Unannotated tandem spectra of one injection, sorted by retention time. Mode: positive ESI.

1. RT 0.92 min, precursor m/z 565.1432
70.0645; 100 | 71.0677; 13 |
325.0701; 11 | 349.0650; 8 |
379.0797; 18 | 391.0798; 10 |
397.0953; 21 | 409.1000; 41 |
410.0871; 10 | 415.0934; 15 |
427.1006; 54 | 428.1077; 23 |
439.1057; 12 | 445.1204; 21 |
451.1083; 8 | 457.1011; 15 |
469.1141; 30 | 475.1109; 15 |
481.1064; 17 | 493.1132; 15 |
494.1271; 9 | 499.1187; 19 |
499.2110; 10 | 511.1145; 34 |
512.1326; 15 | 529.1290; 40 |
530.1403; 17 | 547.1353; 31

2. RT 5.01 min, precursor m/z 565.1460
325.0704; 12 | 337.0743; 16 |
355.0781; 21 | 379.0755; 48 |
379.1378; 13 | 391.0831; 20 |
397.0888; 47 | 409.0927; 71 |
410.0918; 17 | 421.0900; 25 |
427.1013; 100 | 428.1100; 27 |
439.1021; 16 | 445.1217; 45 |
446.1179; 18 | 451.1013; 12 |
457.1088; 31 | 469.1145; 40 |
475.1185; 17 | 481.1123; 31 |
493.1160; 36 | 499.1320; 26 |
511.1269; 48 | 512.1290; 12 |
529.1340; 72 | 530.1297; 29 |
547.1414; 63 | 548.1505; 11

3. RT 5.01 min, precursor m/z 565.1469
325.0712; 20 | 337.0769; 18 |
355.0770; 18 | 379.0834; 45 |
380.0760; 16 | 391.0874; 23 |
397.0925; 37 | 409.0919; 89 |
410.1069; 21 | 415.1013; 17 |
421.0929; 14 | 427.0988; 100 |
428.1011; 25 | 433.0977; 13 |
439.1096; 20 | 445.1125; 42 |
451.1073; 26 | 457.1082; 34 |
469.1082; 59 | 481.1098; 44 |
493.1233; 34 | 499.1240; 39 |
511.1302; 73 | 512.1220; 35 |
529.1326; 94 | 530.1371; 33 |
547.1467; 62 | 548.1491; 19

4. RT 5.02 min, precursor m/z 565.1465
325.0750; 19 | 355.0808; 17 |
379.0817; 47 | 391.0819; 19 |
397.0960; 38 | 398.0971; 15 |
409.0894; 97 | 410.1031; 22 |
427.1049; 100 | 428.1025; 34 |
439.1084; 19 | 445.1118; 48 |
446.1129; 22 | 451.1037; 23 |
457.1174; 37 | 458.1175; 17 |
469.1130; 49 | 481.1067; 48 |
493.1056; 32 | 499.1185; 45 |
500.1274; 24 | 511.1212; 79 |
512.1247; 20 | 529.1276; 81 |
530.1393; 44 | 547.1433; 77 |
548.1555; 26 | 565.1483; 28

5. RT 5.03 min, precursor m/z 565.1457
325.0713; 14 | 355.0854; 13 |
379.0819; 32 | 391.0827; 17 |
392.0870; 13 | 397.0969; 23 |
409.0917; 52 | 410.0981; 12 |
411.0990; 10 | 415.1024; 15 |
427.1020; 100 | 428.1042; 19 |
439.1075; 13 | 445.1075; 28 |
451.1087; 12 | 457.1116; 32 |
469.1128; 28 | 475.1211; 11 |
481.1156; 22 | 482.1091; 10 |
493.1143; 22 | 499.1228; 36 |
511.1270; 56 | 512.1288; 16 |
529.1329; 55 | 530.1406; 12 |
547.1392; 38 | 548.1339; 12

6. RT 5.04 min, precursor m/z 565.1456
325.0653; 11 | 337.0750; 10 |
355.0742; 15 | 379.0799; 35 |
380.0876; 10 | 391.0760; 13 |
397.0900; 30 | 409.0926; 62 |
410.0948; 16 | 427.1011; 100 |
428.1092; 27 | 433.0916; 17 |
439.1092; 15 | 445.1140; 23 |
451.1038; 15 | 457.1111; 32 |
469.1169; 26 | 481.1155; 29 |
482.1086; 11 | 493.1160; 19 |
499.1297; 33 | 511.1236; 54 |
512.1307; 15 | 529.1324; 62 |
530.1359; 16 | 547.1499; 41 |
548.1468; 17 | 565.1530; 12

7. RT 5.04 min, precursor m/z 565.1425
325.0807; 12 | 355.0761; 12 |
379.0822; 33 | 391.0837; 23 |
397.0909; 24 | 409.0911; 85 |
410.0939; 19 | 427.0989; 100 |
428.1005; 19 | 428.1519; 12 |
433.1040; 11 | 439.0991; 13 |
445.1116; 19 | 457.1141; 22 |
458.1089; 11 | 469.1139; 22 |
475.1171; 17 | 481.1110; 29 |
482.1203; 15 | 493.1112; 18 |
499.1208; 34 | 500.1303; 11 |
511.1237; 63 | 512.1287; 14 |
529.1324; 64 | 530.1366; 23 |
547.1432; 46 | 548.1457; 15

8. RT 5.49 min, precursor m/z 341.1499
67.0525; 20 | 79.0537; 4 |
81.0703; 13 | 83.0496; 21 |
87.0441; 4 | 93.0332; 14 |
93.0711; 10 | 95.0484; 8 |
95.0846; 11 | 107.0815; 3 |
111.0444; 100 | 112.0473; 11 |
121.0305; 6 | 121.1004; 38 |
122.0479; 3 | 122.1048; 4 |
123.1167; 4 | 125.0588; 18 |
126.0650; 3 | 139.0384; 96 |
139.1098; 10 | 140.0406; 6 |
149.0952; 29 | 150.0967; 6 |
157.0506; 10 | 167.1067; 48 |
168.1105; 5 | 177.0567; 3

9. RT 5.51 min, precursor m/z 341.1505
65.0371; 3 | 67.0534; 16 |
73.0269; 4 | 79.0538; 6 |
81.0711; 12 | 82.0308; 2 |
83.0501; 24 | 87.0425; 5 |
93.0349; 8 | 93.0696; 10 |
95.0480; 8 | 95.0852; 9 |
111.0436; 100 | 112.0482; 10 |
121.0274; 6 | 121.1012; 35 |
122.1084; 3 | 123.1135; 5 |
125.0613; 11 | 139.0388; 73 |
139.1114; 6 | 140.0441; 9 |
149.0965; 28 | 150.1003; 6 |
157.0465; 11 | 167.1074; 42 |
168.1074; 5 | 197.0915; 2

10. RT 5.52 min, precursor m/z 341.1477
65.0406; 3 | 67.0536; 9 |
77.0367; 3 | 79.0536; 8 |
81.0705; 10 | 83.0489; 14 |
93.0358; 8 | 93.0702; 13 |
95.0488; 11 | 95.0858; 14 |
111.0446; 100 | 112.0472; 7 |
121.0306; 4 | 121.1009; 28 |
122.1063; 5 | 123.1211; 4 |
125.0592; 13 | 139.0376; 80 |
139.1127; 4 | 140.0420; 6 |
149.0969; 33 | 150.0977; 3 |
157.0493; 10 | 167.1079; 39 |
168.1059; 4 | 177.0528; 2

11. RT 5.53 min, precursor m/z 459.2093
93.0691; 9 | 95.0441; 5 |
114.0644; 5 | 121.1044; 8 |
131.0631; 6 | 149.0954; 100 |
150.1008; 16 | 167.1084; 28 |
293.1452; 9 | 311.1471; 32 |
312.1600; 6

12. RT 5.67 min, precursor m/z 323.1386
57.0481; 5 | 67.0556; 8 |
79.0524; 5 | 83.0471; 8 |
85.0266; 5 | 93.0724; 5 |
95.0577; 5 | 97.0269; 11 |
107.0914; 4 | 111.0434; 26 |
121.1003; 13 | 125.0612; 4 |
135.0477; 9 | 139.0375; 19 |
145.0279; 10 | 149.0953; 6 |
163.0402; 100 | 164.0412; 5 |
167.1076; 6

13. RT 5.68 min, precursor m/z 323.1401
79.0506; 8 | 81.0345; 5 |
83.0488; 6 | 93.0705; 9 |
97.0277; 9 | 111.0435; 28 |
117.0353; 10 | 121.1008; 12 |
125.0628; 7 | 135.0441; 9 |
139.0419; 11 | 140.0458; 7 |
145.0268; 8 | 149.0985; 13 |
163.0388; 100 | 164.0401; 9 |
167.1071; 9 | 178.0763; 5 |
181.0523; 4 | 193.1290; 4

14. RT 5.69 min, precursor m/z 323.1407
67.0544; 7 | 79.0544; 5 |
81.0671; 5 | 85.0248; 3 |
93.0701; 5 | 95.0474; 5 |
97.0299; 5 | 99.0472; 4 |
107.1058; 3 | 111.0462; 14 |
117.0346; 4 | 121.1030; 17 |
135.0382; 6 | 139.0394; 23 |
145.0311; 7 | 149.0944; 8 |
163.0393; 100 | 164.0381; 4 |
167.1101; 5 | 223.1249; 3

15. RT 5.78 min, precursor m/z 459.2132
69.0337; 3 | 85.0339; 2 |
93.0722; 6 | 121.0992; 7 |
127.0401; 3 | 131.0656; 3 |
139.1243; 3 | 149.0957; 100 |
150.1001; 11 | 167.1085; 15 |
293.1411; 13 | 293.2226; 3 |
294.1403; 3 | 294.1924; 3 |
311.1505; 27 | 312.1537; 4

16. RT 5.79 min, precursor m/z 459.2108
69.0320; 3 | 81.0712; 2 |
83.0463; 2 | 85.0265; 3 |
93.0713; 3 | 97.0295; 3 |
111.0427; 2 | 121.0995; 5 |
127.0394; 3 | 145.0693; 2 |
149.0302; 2 | 149.0958; 100 |
150.0966; 10 | 151.0990; 2 |
167.1069; 23 | 293.1351; 12 |
293.1842; 3 | 294.1469; 2 |
311.1485; 30 | 312.1501; 7

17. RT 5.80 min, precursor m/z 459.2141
93.0702; 4 | 113.0589; 4 |
127.0362; 3 | 131.0682; 3 |
145.0495; 2 | 149.0956; 100 |
150.1003; 10 | 167.1071; 18 |
293.1352; 13 | 294.1468; 3 |
311.1498; 20 | 312.1578; 3

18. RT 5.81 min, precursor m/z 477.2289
69.0382; 6 | 79.0550; 7 |
81.0694; 16 | 101.0547; 7 |
121.1044; 7 | 145.0463; 6 |
149.0965; 100 | 150.1001; 12 |
163.0378; 45 | 167.1056; 55 |
202.0400; 5 | 293.1382; 20 |
294.1473; 6 | 311.1480; 43 |
312.1579; 15 | 312.1970; 8 |
325.0877; 11 | 329.1630; 18 |
330.1563; 6 | 330.2460; 7

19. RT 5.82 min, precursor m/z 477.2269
81.0701; 7 | 121.0995; 4 |
127.0414; 3 | 131.0867; 4 |
139.1080; 4 | 149.0957; 100 |
150.0996; 13 | 163.0380; 25 |
164.0384; 4 | 167.1064; 27 |
168.1143; 5 | 251.1265; 3 |
293.1411; 19 | 311.1471; 45 |
312.1563; 11 | 325.0836; 4 |
329.1585; 23 | 330.1628; 6

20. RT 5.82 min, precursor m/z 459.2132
85.0284; 4 | 93.0696; 5 |
113.0593; 4 | 121.0997; 5 |
127.0459; 2 | 131.0748; 4 |
149.0962; 100 | 150.0976; 11 |
167.1081; 19 | 168.1137; 3 |
293.1395; 16 | 294.1434; 3 |
311.1492; 27 | 312.1509; 4

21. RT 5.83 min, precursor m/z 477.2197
81.0679; 9 | 93.0722; 4 |
97.0300; 5 | 113.0619; 3 |
117.0692; 3 | 121.1027; 10 |
127.0415; 5 | 145.0473; 6 |
149.0957; 100 | 150.0997; 11 |
163.0392; 28 | 164.0421; 3 |
167.1062; 42 | 168.1093; 6 |
247.1281; 3 | 293.1375; 14 |
311.1512; 34 | 312.1514; 11 |
325.0934; 9 | 329.1559; 15

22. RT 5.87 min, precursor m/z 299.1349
83.0486; 100 | 85.0636; 23 |
95.0496; 6 | 97.0263; 15 |
97.0650; 5 | 99.0507; 4 |
101.0579; 5 | 113.0593; 11 |
137.0618; 8 | 141.0592; 5 |
155.0727; 11 | 201.0753; 4

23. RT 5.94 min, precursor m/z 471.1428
71.0493; 27 | 72.0487; 4 |
85.0282; 35 | 87.0450; 3 |
128.0645; 3 | 129.0540; 22 |
145.0242; 3 | 147.0658; 3 |
163.0394; 100 | 164.0416; 8 |
181.0528; 4 | 265.0803; 3 |
325.0898; 9

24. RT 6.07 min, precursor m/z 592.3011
70.0649; 54 | 98.0981; 5 |
149.0956; 9 | 264.1572; 24 |
265.1647; 7 | 287.0532; 10 |
295.1820; 5 | 449.0697; 4 |
574.3110; 5 | 592.3056; 100

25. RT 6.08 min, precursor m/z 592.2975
70.0658; 100 | 71.0750; 7 |
98.0955; 9 | 167.1097; 13 |
264.1620; 31 | 265.1670; 11 |
287.0587; 15 | 293.1431; 7 |
390.1689; 8 | 574.2968; 11 |
574.3744; 12

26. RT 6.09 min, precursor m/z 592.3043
70.0655; 100 | 71.0673; 7 |
98.0962; 15 | 99.1197; 7 |
149.1105; 10 | 264.1562; 34 |
287.0544; 15 | 330.1685; 8 |
398.2195; 7 | 574.2773; 9

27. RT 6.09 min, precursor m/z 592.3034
70.0656; 38 | 71.0753; 6 |
98.0953; 13 | 149.0992; 5 |
167.1009; 4 | 264.1596; 25 |
265.1607; 5 | 287.0633; 8 |
398.2154; 6 | 592.3113; 100

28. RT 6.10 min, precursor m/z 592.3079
70.0644; 50 | 98.0961; 12 |
167.1047; 5 | 264.1625; 24 |
265.1605; 11 | 287.0576; 11 |
410.7168; 4 | 574.2853; 5 |
592.3106; 100

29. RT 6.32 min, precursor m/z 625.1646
71.0478; 7 | 85.0290; 6 |
129.0558; 5 | 145.0501; 3 |
147.0624; 3 | 151.0592; 2 |
163.0400; 11 | 309.0904; 2 |
317.0645; 100 | 318.0729; 17 |
319.0741; 3 | 325.0911; 3 |
479.1140; 4

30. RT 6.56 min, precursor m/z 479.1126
85.0277; 12 | 97.0313; 5 |
127.0390; 9 | 145.0551; 5 |
317.0673; 100 | 318.0715; 22

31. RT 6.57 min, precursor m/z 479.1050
85.0260; 15 | 91.0395; 5 |
97.0317; 5 | 127.0374; 7 |
145.0486; 7 | 147.0795; 5 |
166.1127; 4 | 270.0938; 4 |
283.1605; 5 | 317.0638; 100 |
318.0628; 23 | 319.1116; 7 |
319.1693; 4

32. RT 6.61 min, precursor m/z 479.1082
69.0324; 4 | 85.0273; 17 |
97.0280; 3 | 127.0399; 7 |
145.0482; 4 | 163.0300; 2 |
317.0635; 100 | 318.0641; 19 |
319.0647; 5

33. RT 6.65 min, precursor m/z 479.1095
85.0278; 18 | 97.0361; 3 |
109.0371; 4 | 145.0502; 7 |
149.0996; 3 | 317.0660; 100 |
317.1901; 6 | 318.0714; 24

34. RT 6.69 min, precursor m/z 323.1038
137.0641; 4 | 145.0256; 25 |
163.0404; 5 | 177.0539; 100 |
178.0580; 13 | 305.1093; 4

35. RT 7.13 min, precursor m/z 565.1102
87.0070; 6 | 97.0277; 5 |
109.0271; 12 | 110.1039; 5 |
127.0385; 8 | 145.0477; 12 |
231.0486; 9 | 317.0690; 100 |
318.0674; 10

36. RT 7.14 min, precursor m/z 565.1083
85.0278; 13 | 99.0705; 4 |
105.0192; 6 | 109.0291; 13 |
127.0396; 19 | 145.0497; 8 |
146.0456; 5 | 147.0256; 6 |
159.0299; 10 | 231.0664; 4 |
317.0644; 100 | 318.0662; 21

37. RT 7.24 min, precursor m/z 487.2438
93.0694; 5 | 141.0926; 11 |
149.0952; 100 | 150.0959; 15 |
167.1053; 26 | 293.1335; 12 |
311.1519; 25 | 311.2263; 6 |
312.1489; 9

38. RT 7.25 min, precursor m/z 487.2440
95.0891; 5 | 123.0801; 5 |
141.0912; 9 | 145.0546; 4 |
149.0953; 100 | 150.0986; 5 |
167.1066; 22 | 168.0969; 6 |
177.0621; 4 | 293.1340; 17 |
294.1530; 4 | 311.1470; 25 |
312.1490; 6

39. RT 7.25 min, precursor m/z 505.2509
94.0705; 7 | 121.1006; 8 |
127.0379; 11 | 129.0897; 9 |
141.0898; 24 | 149.0949; 100 |
150.1040; 8 | 151.1090; 5 |
159.0991; 8 | 167.1067; 42 |
177.0549; 6 | 177.1068; 6 |
293.1437; 10 | 311.1498; 64 |
312.1562; 11 | 329.1660; 19 |
430.8869; 6 | 489.2319; 5

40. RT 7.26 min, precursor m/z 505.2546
81.0716; 17 | 121.1029; 10 |
139.1119; 9 | 141.0925; 15 |
149.0954; 100 | 150.0982; 19 |
159.1016; 12 | 167.1080; 51 |
219.0703; 4 | 293.1385; 16 |
294.2091; 4 | 311.1485; 63 |
312.1461; 12 | 329.1610; 27

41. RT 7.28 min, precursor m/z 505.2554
79.0551; 3 | 81.0695; 13 |
85.0265; 4 | 93.0668; 5 |
97.0300; 3 | 111.0493; 3 |
121.0997; 5 | 125.0629; 4 |
127.0364; 7 | 139.1145; 4 |
141.0898; 17 | 142.1057; 3 |
149.0960; 100 | 150.0973; 15 |
159.1037; 10 | 167.1080; 33 |
168.1114; 7 | 253.8899; 6 |
275.1115; 3 | 293.1377; 5 |
294.1421; 6 | 311.1471; 40 |
312.1519; 10 | 329.1689; 10 |
330.1544; 3

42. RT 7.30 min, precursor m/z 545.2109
141.0873; 5 | 175.0320; 8 |
207.0656; 100 | 208.0661; 12 |
225.0755; 6 | 351.1143; 7 |
369.1180; 16 | 370.1536; 5

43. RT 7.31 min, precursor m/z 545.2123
83.0490; 3 | 175.0356; 7 |
207.0657; 100 | 208.0668; 20 |
225.0676; 3 | 351.1117; 7 |
369.1114; 20 | 370.1128; 8 |
405.1238; 3

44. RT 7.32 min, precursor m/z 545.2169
141.0894; 3 | 175.0400; 3 |
207.0639; 100 | 208.0634; 10 |
351.1122; 5 | 369.1179; 13 |
370.1171; 3

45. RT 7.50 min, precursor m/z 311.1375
69.0318; 9 | 71.0481; 8 |
79.0535; 16 | 81.0340; 12 |
83.0451; 8 | 85.0269; 7 |
93.0712; 30 | 97.0311; 14 |
99.0482; 5 | 107.0847; 8 |
109.0295; 9 | 111.0437; 10 |
120.0956; 5 | 121.1033; 39 |
127.0357; 6 | 131.0901; 10 |
149.0961; 100 | 150.0974; 11 |
160.1387; 5 | 167.1049; 13 |
168.1416; 6 | 202.1182; 6

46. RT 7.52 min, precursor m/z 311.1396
69.0377; 10 | 79.0514; 8 |
81.0327; 8 | 83.0491; 14 |
85.0269; 15 | 91.0524; 7 |
93.0702; 47 | 94.0802; 5 |
97.0269; 10 | 99.0420; 7 |
105.0716; 6 | 107.0824; 6 |
109.0284; 10 | 111.0419; 11 |
119.1034; 7 | 121.1020; 39 |
127.0373; 5 | 149.0950; 100 |
150.0953; 10 | 167.1057; 11 |
293.1547; 5

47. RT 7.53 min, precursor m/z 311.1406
67.0478; 6 | 69.0312; 11 |
79.0522; 21 | 81.0351; 20 |
83.0482; 11 | 84.0575; 6 |
85.0308; 10 | 91.0564; 6 |
93.0691; 63 | 93.0955; 7 |
94.0745; 8 | 97.0300; 10 |
105.0707; 11 | 109.0298; 10 |
111.0423; 10 | 121.1011; 26 |
125.0585; 6 | 149.0964; 100 |
150.1008; 13 | 161.1007; 5 |
167.1047; 22 | 167.1396; 7 |
168.1271; 7 | 171.1055; 6

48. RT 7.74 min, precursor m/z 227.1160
83.0496; 100 | 83.0845; 4 |
84.0520; 5 | 95.0074; 3 |
101.0595; 29 | 129.0540; 15

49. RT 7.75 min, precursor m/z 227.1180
83.0489; 100 | 84.0537; 5 |
101.0605; 24 | 129.0527; 10

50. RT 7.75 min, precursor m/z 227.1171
83.0489; 100 | 84.0540; 6 |
101.0603; 29 | 102.0629; 4 |
102.1029; 3 | 125.0955; 4 |
129.0535; 15

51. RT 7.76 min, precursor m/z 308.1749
81.0676; 6 | 83.0479; 100 |
84.0506; 16 | 93.0693; 5 |
120.8415; 5 | 149.0942; 5 |
192.0995; 17 | 208.1289; 11 |
210.1091; 37 | 211.1108; 5

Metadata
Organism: Eremophila
MS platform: micrOTOF-Q II
Phylogenetic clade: h10
Material: leaf extract
Setting: eremean
Project: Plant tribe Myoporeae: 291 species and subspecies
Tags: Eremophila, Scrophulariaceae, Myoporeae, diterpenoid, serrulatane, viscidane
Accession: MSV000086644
